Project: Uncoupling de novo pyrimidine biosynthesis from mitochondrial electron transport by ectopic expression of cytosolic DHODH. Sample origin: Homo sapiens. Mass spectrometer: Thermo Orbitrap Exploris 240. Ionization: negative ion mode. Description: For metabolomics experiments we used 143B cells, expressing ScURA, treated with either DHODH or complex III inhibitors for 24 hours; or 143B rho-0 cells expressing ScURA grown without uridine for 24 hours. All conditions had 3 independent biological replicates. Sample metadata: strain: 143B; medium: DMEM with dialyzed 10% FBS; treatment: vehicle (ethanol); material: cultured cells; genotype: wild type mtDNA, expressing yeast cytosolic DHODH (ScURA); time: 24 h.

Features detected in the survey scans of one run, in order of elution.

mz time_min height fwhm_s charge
213.150 11.09 1.9e5 4 -
102.056 11.11 1.9e5 9 -
89.043 11.11 1.5e5 5 -
121.029 11.12 1.2e5 8 -
94.981 11.14 8.4e5 43 -
185.155 11.14 1.9e5 78 -
115.004 11.16 1.8e5 11 -
131.035 11.16 1.6e5 9 -
159.528 11.17 2.7e5 10 -
82.030 11.17 2.0e5 32 -
153.067 11.19 3.6e5 17 -
165.041 11.19 1.8e5 57 -
496.026 11.22 1.5e6 8 1
342.044 11.22 1.0e6 9 -
418.029 11.22 3.5e5 7 -
364.025 11.22 2.9e5 8 -
216.051 11.22 2.0e5 7 -
283.271 11.22 1.3e5 8 -
240.051 11.23 6.1e5 8 -
257.240 11.23 5.3e5 30 -
518.008 11.23 5.3e5 11 -
663.113 11.23 2.6e5 6 -
641.132 11.25 3.8e5 7 -
440.021 11.25 2.8e5 10 -
237.125 11.26 5.0e5 58 -
418.038 11.26 4.8e5 7 -
143.108 11.26 1.6e5 12 -
539.990 11.28 3.7e5 7 -
88.004 11.28 1.8e5 14 -
237.134 11.30 3.1e5 71 -
90.971 11.30 2.2e5 41 -
199.134 11.30 2.0e5 44 -
61.000 11.33 5.7e5 11 -
226.864 11.33 3.9e5 7 -
60.986 11.34 5.6e5 8 -
115.004 11.34 1.6e5 6 -
102.056 11.34 1.5e5 8 -
163.062 11.36 4.4e5 10 -
214.937 11.36 1.9e5 12 -
343.044 11.37 3.6e5 18 -
205.160 11.37 2.3e5 7 -
111.009 11.39 2.6e5 37 -
116.929 11.41 1.5e6 15 -
213.150 11.44 2.0e5 16 -
316.897 11.47 2.5e5 28 -
365.025 11.48 2.3e5 13 -
199.000 11.48 1.7e5 12 -
118.993 11.50 1.3e5 6 -
216.854 11.51 4.2e5 5 -
117.929 11.51 3.8e5 8 -
60.987 11.53 5.2e5 9 -
145.098 11.53 2.3e5 17 -
87.045 11.53 1.4e5 29 -
63.809 11.53 1.3e5 30 -
143.108 11.55 1.6e5 10 -
416.866 11.56 2.2e5 16 -
392.876 11.56 1.5e5 16 -
248.887 11.56 1.5e5 18 -
470.879 11.58 3.1e5 34 -
218.920 11.61 1.8e5 11 -
430.993 11.62 2.7e5 9 -
131.035 11.62 1.3e5 6 -
85.030 11.67 2.7e5 50 -
174.955 11.67 1.8e5 5 -
249.885 11.67 1.6e5 16 -
157.123 11.69 3.1e5 8 -
88.004 11.69 2.1e5 5 -
258.913 11.69 2.1e5 7 -
226.863 11.70 4.8e5 13 -
269.249 11.70 2.7e5 63 -
234.936 11.72 1.7e5 14 -
386.044 11.72 1.6e5 7 -
256.232 11.72 1.0e5 8 -
196.976 11.73 6.8e5 9 -
60.986 11.73 6.6e5 13 -
61.000 11.73 5.5e5 10 -
128.997 11.73 2.7e5 46 -
112.937 11.78 6.1e5 8 -
165.041 11.78 2.5e5 6 -
89.043 11.81 2.1e5 24 -
102.056 11.83 1.3e5 14 -
492.861 11.84 1.2e5 7 -
100.986 11.86 2.1e5 15 -
700.997 11.86 1.5e5 10 -
131.071 11.87 1.8e5 14 -
218.921 11.87 1.6e5 21 -
199.170 11.89 6.7e5 83 -
525.032 11.89 2.7e5 14 -
371.050 11.89 2.4e5 13 -
173.104 11.91 1.4e6 13 -
255.224 11.91 2.2e5 22 -
195.086 11.91 2.0e5 12 -
63.809 11.91 1.3e5 26 -
194.906 11.92 1.5e6 3 -
61.000 11.92 5.9e5 10 -
60.987 11.92 5.8e5 19 -
117.929 11.92 5.7e5 6 -
248.887 11.92 2.4e5 22 -
61.004 11.92 2.1e5 46 -
195.906 11.92 2.1e5 9 -
